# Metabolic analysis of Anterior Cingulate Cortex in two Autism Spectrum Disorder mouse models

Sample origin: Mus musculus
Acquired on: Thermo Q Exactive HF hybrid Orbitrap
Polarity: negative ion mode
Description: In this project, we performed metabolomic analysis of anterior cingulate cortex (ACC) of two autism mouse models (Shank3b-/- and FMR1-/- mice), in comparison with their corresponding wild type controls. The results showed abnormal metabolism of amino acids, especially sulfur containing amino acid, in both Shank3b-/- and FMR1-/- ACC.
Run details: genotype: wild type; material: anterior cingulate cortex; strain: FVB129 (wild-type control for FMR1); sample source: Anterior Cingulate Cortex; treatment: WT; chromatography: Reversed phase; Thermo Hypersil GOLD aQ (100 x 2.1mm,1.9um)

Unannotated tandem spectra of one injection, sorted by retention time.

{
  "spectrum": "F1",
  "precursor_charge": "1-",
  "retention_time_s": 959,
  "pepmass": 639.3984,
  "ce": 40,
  "peak_list": {"395.1753": 1000,"639.3973": 357,"363.1494": 348,"379.1436": 56,"224.9713": 32}
}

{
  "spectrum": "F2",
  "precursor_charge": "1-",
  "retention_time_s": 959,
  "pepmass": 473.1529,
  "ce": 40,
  "peak_list": {"473.1525": 1000,"228.9294": 281,"302.3087": 156,"423.1169": 152,"302.2688": 145,"455.1382": 105,"101.1379": 80,"361.0108": 77,"107.0378": 76}
}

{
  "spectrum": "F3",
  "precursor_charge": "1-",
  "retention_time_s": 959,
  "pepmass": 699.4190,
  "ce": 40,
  "peak_list": {"395.1740": 1000,"302.3076": 857,"302.2680": 655,"423.1157": 636,"455.1397": 612,"639.3918": 459,"281.2474": 410,"399.7242": 337,"78.9593": 313,"335.7205": 312}
}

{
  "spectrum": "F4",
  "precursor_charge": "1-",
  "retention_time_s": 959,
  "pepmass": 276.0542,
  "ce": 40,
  "peak_list": {"131.0135": 1000,"130.0178": 771,"145.0302": 325,"144.0327": 317,"232.0486": 238,"276.0549": 224,"88.9837": 222,"108.9370": 211,"258.7523": 206}
}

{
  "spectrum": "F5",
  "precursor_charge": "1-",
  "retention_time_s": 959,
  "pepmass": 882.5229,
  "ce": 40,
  "peak_list": {"78.9592": 1000,"152.9962": 572,"283.2658": 491,"795.4781": 482,"882.5128": 362,"583.8558": 260,"422.6830": 246,"306.7245": 207,"726.3177": 182,"102.8678": 173}
}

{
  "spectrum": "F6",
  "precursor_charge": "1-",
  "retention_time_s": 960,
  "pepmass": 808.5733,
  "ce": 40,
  "peak_list": {"255.2336": 1000,"78.9593": 378,"673.4808": 243,"419.2575": 229,"125.0014": 183,"302.3010": 80,"152.9963": 76,"702.5085": 44,"732.5546": 42,"179.0121": 39}
}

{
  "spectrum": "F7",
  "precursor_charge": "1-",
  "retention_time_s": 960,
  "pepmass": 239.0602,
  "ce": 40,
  "peak_list": {"223.0290": 1000,"59.0141": 338,"73.6586": 74,"117.7983": 74,"52.7757": 73,"51.3803": 72,"83.0858": 69}
}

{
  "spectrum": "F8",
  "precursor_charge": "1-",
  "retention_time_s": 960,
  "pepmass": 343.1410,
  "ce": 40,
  "peak_list": {"343.1412": 1000,"177.9039": 625,"99.9263": 390,"115.9211": 247,"176.8952": 207,"144.1073": 162,"51.0494": 148}
}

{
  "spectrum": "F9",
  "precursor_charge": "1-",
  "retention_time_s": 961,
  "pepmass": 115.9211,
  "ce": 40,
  "peak_list": {"115.9210": 1000,"99.9261": 395}
}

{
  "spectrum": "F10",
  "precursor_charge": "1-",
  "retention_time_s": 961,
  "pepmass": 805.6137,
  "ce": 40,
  "peak_list": {"78.9594": 1000,"255.2330": 415,"745.5490": 381,"256.2385": 245,"96.9604": 243,"281.2486": 211,"127.1438": 189}
}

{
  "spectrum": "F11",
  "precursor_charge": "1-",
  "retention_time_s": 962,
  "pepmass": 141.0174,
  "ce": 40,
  "peak_list": {"59.0139": 1000,"81.0284": 188,"90.2159": 180,"110.2874": 178,"80.5981": 177,"88.8125": 155}
}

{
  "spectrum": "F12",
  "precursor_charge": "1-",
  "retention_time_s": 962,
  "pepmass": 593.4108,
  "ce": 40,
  "peak_list": {"302.2966": 1000,"253.2309": 392,"108.7853": 327,"114.0339": 284,"59.6700": 268}
}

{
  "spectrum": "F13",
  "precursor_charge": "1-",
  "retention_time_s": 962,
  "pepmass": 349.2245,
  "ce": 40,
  "peak_list": {"349.2248": 1000,"302.3045": 281,"317.1991": 172,"292.0728": 99}
}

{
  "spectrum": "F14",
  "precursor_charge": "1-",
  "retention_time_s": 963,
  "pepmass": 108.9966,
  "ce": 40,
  "peak_list": {"76.9703": 1000,"108.9966": 285,"94.9809": 231,"90.9862": 70,"60.9753": 48}
}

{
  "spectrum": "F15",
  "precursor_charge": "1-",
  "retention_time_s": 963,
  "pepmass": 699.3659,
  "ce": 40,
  "peak_list": {"281.2495": 1000,"699.3588": 798,"255.2338": 706,"455.1411": 255,"302.3097": 232,"395.1761": 230,"78.9593": 220,"639.3922": 171,"302.2687": 150,"423.1187": 133}
}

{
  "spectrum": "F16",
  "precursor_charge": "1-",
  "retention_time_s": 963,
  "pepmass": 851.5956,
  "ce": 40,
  "peak_list": {"607.3702": 1000,"851.5945": 686,"302.2908": 522,"591.3342": 291,"437.1694": 272,"363.1499": 226}
}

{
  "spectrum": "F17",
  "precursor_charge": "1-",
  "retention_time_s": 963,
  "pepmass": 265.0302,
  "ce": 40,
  "peak_list": {"133.0096": 1000,"265.0320": 311,"96.9604": 299,"131.0135": 208,"133.0195": 174,"59.0621": 134,"222.0564": 123}
}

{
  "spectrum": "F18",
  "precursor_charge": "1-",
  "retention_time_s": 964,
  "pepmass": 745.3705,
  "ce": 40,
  "peak_list": {"281.2492": 1000,"255.2335": 901,"282.2526": 568,"685.3491": 380,"78.9592": 354,"256.2379": 352,"501.0923": 223,"302.2923": 203,"152.9959": 140,"142.8340": 87}
}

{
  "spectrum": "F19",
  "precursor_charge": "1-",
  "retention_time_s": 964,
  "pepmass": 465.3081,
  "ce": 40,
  "peak_list": {"59.0139": 1000,"142.3974": 219,"86.0125": 217,"51.7619": 210,"56.8974": 185}
}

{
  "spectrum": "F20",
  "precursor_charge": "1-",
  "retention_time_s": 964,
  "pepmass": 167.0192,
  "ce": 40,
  "peak_list": {"147.0256": 1000,"153.0034": 225,"134.9935": 224,"146.8578": 126,"54.9731": 123,"53.0229": 108}
}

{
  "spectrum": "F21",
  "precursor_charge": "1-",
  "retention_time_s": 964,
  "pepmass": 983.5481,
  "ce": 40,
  "peak_list": {"115.9209": 1000,"130.9445": 240,"237.1269": 124,"87.4499": 117}
}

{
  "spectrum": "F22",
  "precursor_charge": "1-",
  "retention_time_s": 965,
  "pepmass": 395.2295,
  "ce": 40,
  "peak_list": {"59.0140": 1000,"335.2084": 90,"395.2286": 41,"381.2099": 37}
}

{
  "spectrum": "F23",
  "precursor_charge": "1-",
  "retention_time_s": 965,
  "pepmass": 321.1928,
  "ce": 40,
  "peak_list": {"321.1930": 1000,"76.9702": 442,"303.1825": 414,"302.3059": 137,"94.9807": 91,"150.9893": 75,"305.1627": 68,"287.1508": 63,"80.0108": 45,"152.9671": 45}
}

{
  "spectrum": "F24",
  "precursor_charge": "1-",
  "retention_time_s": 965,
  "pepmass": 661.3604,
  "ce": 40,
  "peak_list": {"302.2787": 1000,"359.2886": 648,"469.4288": 583,"323.2393": 542}
}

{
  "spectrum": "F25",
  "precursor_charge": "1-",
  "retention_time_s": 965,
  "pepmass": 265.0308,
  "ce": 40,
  "peak_list": {"133.0094": 1000,"96.9606": 357,"131.0143": 327,"265.0310": 257,"249.0951": 187,"60.0326": 162,"261.7392": 157,"221.0224": 152}
}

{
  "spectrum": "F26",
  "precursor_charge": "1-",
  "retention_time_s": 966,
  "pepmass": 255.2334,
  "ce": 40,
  "peak_list": {"255.2336": 1000,"255.3126": 10,"255.1700": 8,"255.1450": 5}
}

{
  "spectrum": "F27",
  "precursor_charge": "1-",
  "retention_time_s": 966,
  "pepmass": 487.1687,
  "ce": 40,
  "peak_list": {"487.1693": 1000,"302.2755": 233,"455.1420": 162,"423.1135": 155,"242.9459": 133,"284.9369": 131,"163.8306": 99,"68.8899": 94}
}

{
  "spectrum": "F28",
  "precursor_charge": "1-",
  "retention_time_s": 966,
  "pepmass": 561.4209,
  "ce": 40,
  "peak_list": {"561.4203": 1000,"444.0003": 89,"385.3185": 86,"243.2167": 85,"366.0605": 83,"126.1282": 82,"297.0853": 76,"131.8540": 75}
}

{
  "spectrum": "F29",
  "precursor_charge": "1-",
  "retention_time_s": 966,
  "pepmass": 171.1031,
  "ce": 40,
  "peak_list": {"171.1028": 1000,"140.8998": 182}
}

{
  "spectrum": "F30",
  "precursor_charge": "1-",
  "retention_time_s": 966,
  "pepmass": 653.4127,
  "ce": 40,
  "peak_list": {"409.1912": 1000,"653.4053": 465,"377.1631": 176,"621.2794": 149,"302.7307": 148,"126.8409": 122}
}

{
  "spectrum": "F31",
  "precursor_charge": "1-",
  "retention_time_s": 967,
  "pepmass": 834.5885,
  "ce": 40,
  "peak_list": {"281.2492": 1000,"78.9593": 875,"255.2335": 862,"699.4993": 379,"419.2572": 339,"283.2655": 331,"125.0014": 286,"152.9964": 277,"747.4983": 128,"673.4788": 101}
}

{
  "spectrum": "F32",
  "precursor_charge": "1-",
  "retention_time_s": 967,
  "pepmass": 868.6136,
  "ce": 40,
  "peak_list": {"255.2337": 1000,"794.5707": 731,"281.2498": 681,"331.2639": 569,"78.9590": 337,"108.9961": 215,"744.5451": 213,"303.2314": 164,"76.9705": 157,"302.3009": 146}
}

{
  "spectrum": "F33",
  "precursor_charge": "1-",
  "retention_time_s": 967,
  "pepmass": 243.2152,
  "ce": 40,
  "peak_list": {"243.2160": 1000,"227.1856": 102,"142.9250": 89,"137.0316": 71,"140.1387": 62,"58.9016": 55}
}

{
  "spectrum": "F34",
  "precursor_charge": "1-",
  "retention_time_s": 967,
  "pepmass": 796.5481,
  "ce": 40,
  "peak_list": {"281.2495": 1000,"255.2341": 918,"302.2884": 640,"744.5541": 544,"78.9593": 241,"560.6782": 206,"175.1025": 203}
}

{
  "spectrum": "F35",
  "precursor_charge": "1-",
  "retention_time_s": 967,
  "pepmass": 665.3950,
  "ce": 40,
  "peak_list": {"665.3885": 1000,"651.3771": 660,"421.1707": 490,"390.8678": 337,"103.8748": 321,"55.9307": 312}
}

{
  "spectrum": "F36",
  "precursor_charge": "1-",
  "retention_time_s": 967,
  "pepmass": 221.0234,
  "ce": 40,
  "peak_list": {"221.0240": 1000,"89.0026": 119,"191.2430": 33,"92.9005": 30}
}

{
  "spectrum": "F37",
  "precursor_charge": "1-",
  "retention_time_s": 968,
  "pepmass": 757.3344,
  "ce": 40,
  "peak_list": {"115.9210": 1000,"130.9445": 397,"302.2997": 283,"78.9591": 150,"671.5519": 83,"668.1320": 76,"133.9788": 74,"252.7403": 70,"545.7502": 69}
}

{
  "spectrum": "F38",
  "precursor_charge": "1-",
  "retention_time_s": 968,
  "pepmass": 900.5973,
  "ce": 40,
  "peak_list": {"141.0172": 1000,"302.3005": 397,"201.6397": 134,"796.9949": 128,"64.3570": 120,"237.5952": 106,"99.6970": 106}
}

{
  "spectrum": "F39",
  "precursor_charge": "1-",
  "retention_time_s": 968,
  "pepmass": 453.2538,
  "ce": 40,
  "peak_list": {"59.0141": 1000,"78.9593": 983,"129.9017": 600,"297.7885": 597,"95.1178": 541}
}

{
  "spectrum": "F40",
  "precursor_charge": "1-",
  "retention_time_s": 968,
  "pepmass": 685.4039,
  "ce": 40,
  "peak_list": {"381.1597": 1000,"625.3821": 470,"363.1491": 353,"365.1292": 77,"441.1242": 68,"210.9560": 60,"423.1162": 59,"459.1351": 44,"381.1034": 37,"625.2773": 37}
}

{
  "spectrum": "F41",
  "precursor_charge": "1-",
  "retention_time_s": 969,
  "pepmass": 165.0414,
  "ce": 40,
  "peak_list": {"149.0100": 1000,"145.0302": 257,"165.0417": 155,"74.9911": 98,"118.9248": 56}
}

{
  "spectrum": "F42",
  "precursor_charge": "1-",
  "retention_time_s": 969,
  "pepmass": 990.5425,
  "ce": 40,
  "peak_list": {"501.0947": 1000,"502.0948": 997,"302.2851": 731,"746.3183": 414,"728.3058": 308,"942.3845": 201,"934.6942": 195,"858.2183": 189,"207.9579": 188,"83.1151": 182}
}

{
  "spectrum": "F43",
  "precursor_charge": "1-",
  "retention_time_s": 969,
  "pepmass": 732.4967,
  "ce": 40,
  "peak_list": {"255.2343": 1000,"78.9592": 770,"281.2510": 234,"125.0010": 213,"152.9975": 119,"116.1444": 112}
}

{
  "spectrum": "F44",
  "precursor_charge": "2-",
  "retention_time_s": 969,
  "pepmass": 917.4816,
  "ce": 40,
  "peak_list": {"917.4819": 1000,"290.0890": 284,"1544.8777": 177,"1545.8750": 105,"126.0563": 49,"154.0514": 46,"283.2658": 38,"142.0514": 36,"581.1873": 34,"302.2834": 32}
}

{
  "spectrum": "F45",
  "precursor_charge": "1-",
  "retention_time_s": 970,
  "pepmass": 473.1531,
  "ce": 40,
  "peak_list": {"473.1517": 1000,"228.9298": 280,"423.1123": 143,"455.1411": 133,"270.9232": 102,"302.2853": 101,"239.7558": 80,"149.1209": 80,"168.8616": 79}
}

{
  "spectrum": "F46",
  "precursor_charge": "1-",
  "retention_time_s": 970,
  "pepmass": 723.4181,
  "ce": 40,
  "peak_list": {"479.1972": 1000,"302.2980": 469,"144.9788": 211,"151.1344": 199,"478.1848": 176,"80.9620": 168,"612.0203": 166,"259.2036": 155}
}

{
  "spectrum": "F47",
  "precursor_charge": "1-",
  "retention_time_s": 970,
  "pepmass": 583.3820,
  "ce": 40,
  "peak_list": {"302.2705": 1000,"302.3094": 984,"566.1813": 438,"256.7424": 432,"100.0580": 410}
}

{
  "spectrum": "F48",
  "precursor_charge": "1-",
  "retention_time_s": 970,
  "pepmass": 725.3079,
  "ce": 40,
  "peak_list": {"725.3019": 1000,"116.9287": 414,"446.7327": 368,"134.8672": 366,"354.9488": 345,"499.5106": 345,"53.9603": 295}
}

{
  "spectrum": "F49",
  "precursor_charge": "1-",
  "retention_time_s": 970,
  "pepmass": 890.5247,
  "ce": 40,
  "peak_list": {"115.9211": 1000,"130.9444": 479,"302.2975": 57,"96.9599": 40,"204.1692": 30}
}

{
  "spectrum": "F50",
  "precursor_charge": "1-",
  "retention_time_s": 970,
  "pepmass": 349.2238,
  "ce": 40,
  "peak_list": {"349.2244": 1000,"317.1975": 191,"302.2748": 148,"302.3146": 121,"149.1306": 64,"158.1055": 62,"121.0334": 58,"141.0995": 56,"171.0286": 55,"156.0790": 54}
}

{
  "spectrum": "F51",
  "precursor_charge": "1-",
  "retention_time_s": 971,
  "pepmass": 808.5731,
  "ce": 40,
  "peak_list": {"255.2345": 1000,"78.9593": 430,"302.2762": 385,"419.2584": 274,"302.3181": 262,"673.4677": 155,"58.0205": 115,"88.9467": 102}
}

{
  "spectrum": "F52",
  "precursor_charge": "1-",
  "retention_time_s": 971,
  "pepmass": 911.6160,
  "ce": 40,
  "peak_list": {"851.5869": 1000,"302.3043": 852,"607.3689": 608,"363.1447": 322,"127.0869": 306,"146.0991": 301,"216.9893": 296,"288.9020": 294,"156.0939": 282,"128.1209": 277}
}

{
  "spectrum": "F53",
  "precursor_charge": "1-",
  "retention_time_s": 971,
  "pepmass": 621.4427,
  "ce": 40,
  "peak_list": {"59.0139": 1000,"382.3878": 654,"409.9887": 593,"256.9303": 566,"65.9461": 485,"70.9292": 452}
}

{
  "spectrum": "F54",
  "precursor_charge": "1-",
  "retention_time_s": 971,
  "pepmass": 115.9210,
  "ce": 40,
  "peak_list": {"115.9210": 1000,"99.9260": 387,"100.9262": 13}
}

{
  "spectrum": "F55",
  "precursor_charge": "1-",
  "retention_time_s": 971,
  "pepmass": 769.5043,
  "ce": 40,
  "peak_list": {"255.2331": 1000,"769.4992": 939,"116.9289": 852,"302.3113": 792,"303.2329": 771,"302.2680": 560,"78.9594": 364,"324.0525": 246,"109.0363": 239,"138.0079": 238}
}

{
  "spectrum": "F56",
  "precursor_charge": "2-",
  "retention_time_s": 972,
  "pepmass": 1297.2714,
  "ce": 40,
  "peak_list": {"917.4808": 1000,"917.9785": 827,"918.4848": 350,"302.2968": 204,"290.0886": 92,"1022.4383": 54}
}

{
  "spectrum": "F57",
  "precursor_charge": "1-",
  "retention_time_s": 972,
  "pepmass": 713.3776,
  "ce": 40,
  "peak_list": {"713.3730": 1000,"302.3075": 582,"87.0088": 495,"661.9394": 366,"545.8610": 330,"469.1596": 312,"340.6622": 303,"144.8607": 285,"291.0163": 275,"280.3296": 275}
}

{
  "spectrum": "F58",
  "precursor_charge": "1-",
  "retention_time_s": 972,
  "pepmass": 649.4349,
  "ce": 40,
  "peak_list": {"505.9936": 1000,"397.3727": 989,"617.7519": 947,"225.0894": 817}
}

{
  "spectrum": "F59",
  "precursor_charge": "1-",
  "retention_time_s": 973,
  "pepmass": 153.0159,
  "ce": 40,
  "peak_list": {"133.0096": 1000,"153.0160": 209,"78.9591": 74,"134.0086": 47,"89.0022": 37}
}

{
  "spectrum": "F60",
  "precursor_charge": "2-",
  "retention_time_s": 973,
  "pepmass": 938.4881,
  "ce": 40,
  "peak_list": {"938.4803": 1000,"1759.5386": 223,"155.2331": 182,"895.1889": 168,"214.6436": 165,"144.0404": 151,"245.4392": 141}
}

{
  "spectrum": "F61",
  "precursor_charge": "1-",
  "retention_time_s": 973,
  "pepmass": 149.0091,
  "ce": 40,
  "peak_list": {"149.0098": 1000,"108.9962": 168,"125.9422": 165,"77.9537": 151}
}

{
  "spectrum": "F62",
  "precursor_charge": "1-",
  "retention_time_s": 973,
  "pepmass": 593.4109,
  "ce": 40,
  "peak_list": {"302.2905": 1000,"67.3236": 230,"488.2945": 229}
}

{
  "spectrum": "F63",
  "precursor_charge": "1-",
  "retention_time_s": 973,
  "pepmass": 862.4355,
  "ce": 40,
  "peak_list": {"78.9594": 1000,"281.2500": 702,"283.2652": 408,"302.2751": 371,"255.2333": 343,"727.5272": 342,"862.4263": 242,"196.8950": 219,"302.3151": 218,"152.9957": 199}
}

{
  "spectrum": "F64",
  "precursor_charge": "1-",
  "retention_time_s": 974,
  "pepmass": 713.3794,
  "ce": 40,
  "peak_list": {"713.3783": 1000,"302.2722": 654,"302.3139": 532,"293.8937": 289,"582.0713": 278,"82.9427": 260,"189.1532": 253,"357.1308": 246,"87.0085": 221,"59.0904": 202}
}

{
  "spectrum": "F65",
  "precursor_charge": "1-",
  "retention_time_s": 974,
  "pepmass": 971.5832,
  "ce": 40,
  "peak_list": {"911.5449": 1000,"302.2814": 881,"727.2949": 650,"508.8467": 590,"149.9276": 503,"355.1404": 417}
}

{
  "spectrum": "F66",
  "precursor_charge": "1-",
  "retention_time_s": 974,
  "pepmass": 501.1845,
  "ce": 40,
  "peak_list": {"501.1830": 1000,"469.1554": 342,"306.7977": 291,"77.0695": 291,"240.0168": 259,"215.1033": 233}
}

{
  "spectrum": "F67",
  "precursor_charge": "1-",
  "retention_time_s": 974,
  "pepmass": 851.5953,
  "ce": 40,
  "peak_list": {"607.3729": 1000,"851.5972": 646,"363.1485": 295,"591.3365": 236,"437.1681": 218,"609.6371": 64,"266.9875": 61,"530.4523": 60}
}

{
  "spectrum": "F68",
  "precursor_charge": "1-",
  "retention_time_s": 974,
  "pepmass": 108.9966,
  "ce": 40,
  "peak_list": {"76.9703": 1000,"108.9964": 292,"94.9809": 237,"60.9752": 74,"90.9860": 49}
}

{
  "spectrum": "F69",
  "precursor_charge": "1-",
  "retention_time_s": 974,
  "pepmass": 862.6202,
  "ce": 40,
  "peak_list": {"78.9594": 1000,"281.2498": 777,"283.2646": 511,"727.5237": 445,"255.2345": 402,"302.2812": 381,"125.0011": 284,"447.2859": 198,"302.3181": 161,"99.9262": 155}
}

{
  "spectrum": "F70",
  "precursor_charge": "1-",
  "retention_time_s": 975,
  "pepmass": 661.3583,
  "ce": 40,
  "peak_list": {"302.2911": 1000,"373.9918": 261,"356.3422": 245,"191.1831": 241,"128.0101": 229}
}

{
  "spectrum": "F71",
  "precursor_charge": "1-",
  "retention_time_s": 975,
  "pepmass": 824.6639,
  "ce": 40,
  "peak_list": {"59.0140": 1000,"824.6579": 719,"89.0249": 662,"302.3040": 480,"101.0250": 429,"185.9811": 387,"644.5941": 365,"593.5770": 355,"323.7076": 338,"204.9200": 303}
}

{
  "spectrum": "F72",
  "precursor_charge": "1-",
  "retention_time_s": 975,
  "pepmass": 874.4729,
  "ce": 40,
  "peak_list": {"78.9594": 1000,"196.8967": 361,"380.2410": 294,"179.8935": 290,"301.8247": 266,"69.9757": 254,"76.9409": 250,"93.9601": 237}
}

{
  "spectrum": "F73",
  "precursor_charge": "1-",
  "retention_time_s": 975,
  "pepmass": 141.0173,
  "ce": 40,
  "peak_list": {"59.0141": 1000,"129.9012": 230,"64.2175": 220,"59.3511": 218,"58.7917": 209}
}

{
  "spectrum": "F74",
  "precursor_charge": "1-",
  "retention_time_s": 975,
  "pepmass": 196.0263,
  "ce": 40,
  "peak_list": {"132.0139": 1000,"133.0099": 896,"176.0207": 704,"178.0157": 462,"101.1403": 390,"194.0387": 286,"144.8587": 270}
}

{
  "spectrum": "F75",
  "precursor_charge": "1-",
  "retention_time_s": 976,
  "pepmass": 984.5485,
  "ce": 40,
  "peak_list": {"115.9210": 1000,"130.9449": 296,"302.3022": 253,"116.9210": 149,"673.2351": 135,"684.4229": 135,"408.3010": 128,"522.3073": 122,"69.9180": 106,"73.0773": 104}
}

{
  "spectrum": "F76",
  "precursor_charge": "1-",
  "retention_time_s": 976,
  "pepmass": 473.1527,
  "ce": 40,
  "peak_list": {"424.1167": 1000,"80.9653": 748,"151.8905": 655,"58.9974": 646,"228.9296": 607,"157.1286": 604}
}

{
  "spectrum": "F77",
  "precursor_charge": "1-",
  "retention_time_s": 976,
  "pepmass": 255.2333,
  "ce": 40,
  "peak_list": {"255.2336": 1000,"145.8342": 6}
}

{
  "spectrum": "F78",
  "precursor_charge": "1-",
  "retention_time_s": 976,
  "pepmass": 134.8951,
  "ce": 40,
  "peak_list": {"134.8950": 1000,"99.9262": 65,"120.9773": 23,"93.0347": 21,"98.1236": 10}
}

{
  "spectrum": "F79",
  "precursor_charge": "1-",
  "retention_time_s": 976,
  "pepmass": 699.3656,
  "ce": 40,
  "peak_list": {"281.2494": 1000,"255.2336": 697,"699.3612": 342,"78.9593": 134,"395.1750": 96,"423.1165": 73,"455.1404": 70,"122.9856": 67,"302.2929": 51,"639.3960": 46}
}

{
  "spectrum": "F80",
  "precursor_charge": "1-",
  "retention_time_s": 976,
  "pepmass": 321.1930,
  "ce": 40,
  "peak_list": {"321.1927": 1000,"303.1815": 440,"76.9703": 416,"302.2815": 123,"150.9894": 66,"287.1516": 65,"94.9811": 60,"152.9686": 51,"305.1603": 51,"180.0982": 44}
}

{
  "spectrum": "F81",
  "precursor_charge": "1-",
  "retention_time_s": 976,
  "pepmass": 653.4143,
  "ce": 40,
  "peak_list": {"409.1911": 1000,"653.4078": 523,"302.2979": 232,"243.8756": 150,"88.1030": 146,"127.1070": 145,"88.0299": 128}
}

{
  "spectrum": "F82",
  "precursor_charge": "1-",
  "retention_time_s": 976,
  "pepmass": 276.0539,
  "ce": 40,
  "peak_list": {"130.0173": 1000,"131.0141": 796,"145.0304": 561,"276.0532": 558,"129.9043": 392}
}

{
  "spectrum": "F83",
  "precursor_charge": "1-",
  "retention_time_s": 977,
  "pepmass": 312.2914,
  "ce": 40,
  "peak_list": {"312.2922": 1000,"302.3095": 274,"153.4485": 175,"82.8830": 165,"140.7569": 165,"131.1826": 140,"53.0928": 138,"76.1174": 138,"161.5531": 133,"62.7054": 123}
}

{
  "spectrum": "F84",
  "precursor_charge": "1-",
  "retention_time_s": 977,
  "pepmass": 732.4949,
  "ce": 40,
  "peak_list": {"255.2347": 1000,"78.9593": 739,"281.2498": 324,"358.9097": 225,"65.0136": 200,"398.8826": 198,"397.3119": 194,"91.1041": 192,"373.1199": 182,"65.0362": 176}
}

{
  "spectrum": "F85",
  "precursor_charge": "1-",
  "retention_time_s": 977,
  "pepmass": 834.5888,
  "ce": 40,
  "peak_list": {"281.2493": 1000,"255.2340": 947,"78.9593": 854,"699.4983": 521,"419.2566": 369,"283.2653": 352,"125.0015": 276,"152.9962": 259,"747.4935": 165,"445.2752": 142}
}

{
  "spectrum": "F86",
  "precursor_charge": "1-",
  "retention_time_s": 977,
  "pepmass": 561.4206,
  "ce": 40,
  "peak_list": {"561.4207": 1000,"302.2815": 205,"243.2166": 84,"93.8664": 65,"537.0916": 64,"412.1162": 62,"86.0059": 58}
}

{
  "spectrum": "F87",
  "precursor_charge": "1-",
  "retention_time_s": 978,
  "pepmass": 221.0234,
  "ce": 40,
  "peak_list": {"221.0239": 1000,"89.0025": 105,"62.5336": 31,"112.4522": 28,"67.3107": 27,"113.7549": 27,"63.4974": 26,"78.4936": 24}
}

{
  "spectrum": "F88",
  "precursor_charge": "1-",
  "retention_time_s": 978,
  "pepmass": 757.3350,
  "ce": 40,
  "peak_list": {"115.9211": 1000,"130.9447": 225,"152.9969": 172,"281.2496": 168,"271.7425": 128,"442.1994": 119,"398.8054": 115,"487.4262": 102,"252.8701": 96}
}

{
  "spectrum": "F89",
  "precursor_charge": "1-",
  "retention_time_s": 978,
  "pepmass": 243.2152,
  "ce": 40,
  "peak_list": {"243.2157": 1000,"227.1837": 165,"142.9251": 76,"155.0521": 55}
}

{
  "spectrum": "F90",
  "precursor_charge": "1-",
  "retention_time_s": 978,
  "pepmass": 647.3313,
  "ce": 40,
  "peak_list": {"647.3257": 1000,"255.2336": 917,"302.2817": 649,"600.1881": 383,"152.9967": 376,"78.9594": 355,"302.3137": 342,"242.0325": 309}
}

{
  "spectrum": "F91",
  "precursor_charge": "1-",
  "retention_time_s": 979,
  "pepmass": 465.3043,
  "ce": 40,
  "peak_list": {"96.9603": 1000,"465.3001": 918,"78.9597": 151,"80.9653": 109}
}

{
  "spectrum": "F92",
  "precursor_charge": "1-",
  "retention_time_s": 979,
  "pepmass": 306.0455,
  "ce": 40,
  "peak_list": {"288.0357": 1000,"126.0730": 713,"154.1727": 684,"174.0247": 680,"81.9598": 600,"185.1545": 582}
}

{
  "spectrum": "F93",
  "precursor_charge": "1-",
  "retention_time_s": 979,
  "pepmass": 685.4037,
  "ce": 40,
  "peak_list": {"381.1601": 1000,"625.3830": 532,"363.1497": 346,"302.2906": 214,"423.1163": 188,"365.1273": 64,"270.9233": 56,"243.7303": 50,"174.7854": 49}
}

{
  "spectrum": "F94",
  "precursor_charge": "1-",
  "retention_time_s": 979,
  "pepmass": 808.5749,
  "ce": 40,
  "peak_list": {"255.2354": 1000,"78.9592": 876,"283.2648": 683,"303.2333": 411,"317.2490": 402,"302.2669": 363,"302.3048": 334,"683.1649": 255,"344.4176": 212,"130.0124": 204}
}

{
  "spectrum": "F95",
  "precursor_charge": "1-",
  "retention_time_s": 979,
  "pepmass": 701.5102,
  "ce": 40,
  "peak_list": {"78.9593": 1000,"283.2650": 834,"255.2348": 701,"701.5134": 629,"281.2492": 604,"152.9960": 487,"302.2927": 479,"282.2529": 478,"419.2548": 420,"256.2360": 328}
}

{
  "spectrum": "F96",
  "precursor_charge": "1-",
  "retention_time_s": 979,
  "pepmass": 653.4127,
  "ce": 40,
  "peak_list": {"409.1925": 1000,"653.4072": 480,"302.2702": 359,"302.3106": 298,"112.9885": 198,"66.9875": 175}
}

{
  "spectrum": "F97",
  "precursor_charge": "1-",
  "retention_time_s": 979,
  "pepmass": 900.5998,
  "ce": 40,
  "peak_list": {"141.0172": 1000,"302.3000": 865,"826.5494": 282,"78.9595": 269,"106.1282": 238,"153.0884": 217,"90.8946": 184}
}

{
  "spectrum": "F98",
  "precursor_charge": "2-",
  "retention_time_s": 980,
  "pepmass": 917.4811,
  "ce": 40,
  "peak_list": {"917.4811": 1000,"290.0887": 241,"1544.8700": 142,"1545.8751": 101,"154.0513": 45,"126.0561": 44,"142.0512": 33,"138.0562": 22,"283.2644": 21,"168.0665": 17}
}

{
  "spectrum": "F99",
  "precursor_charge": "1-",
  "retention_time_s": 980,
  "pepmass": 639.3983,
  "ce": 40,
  "peak_list": {"395.1753": 1000,"363.1490": 334,"639.3973": 306,"302.2892": 64,"224.9702": 53,"379.1437": 50}
}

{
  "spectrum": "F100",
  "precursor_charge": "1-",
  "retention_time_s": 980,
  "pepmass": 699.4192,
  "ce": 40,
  "peak_list": {"281.2492": 1000,"255.2336": 737,"302.2963": 137,"78.9591": 126,"395.1729": 122,"455.1423": 93,"423.1131": 64,"639.3916": 58,"609.3759": 48,"284.9386": 39}
}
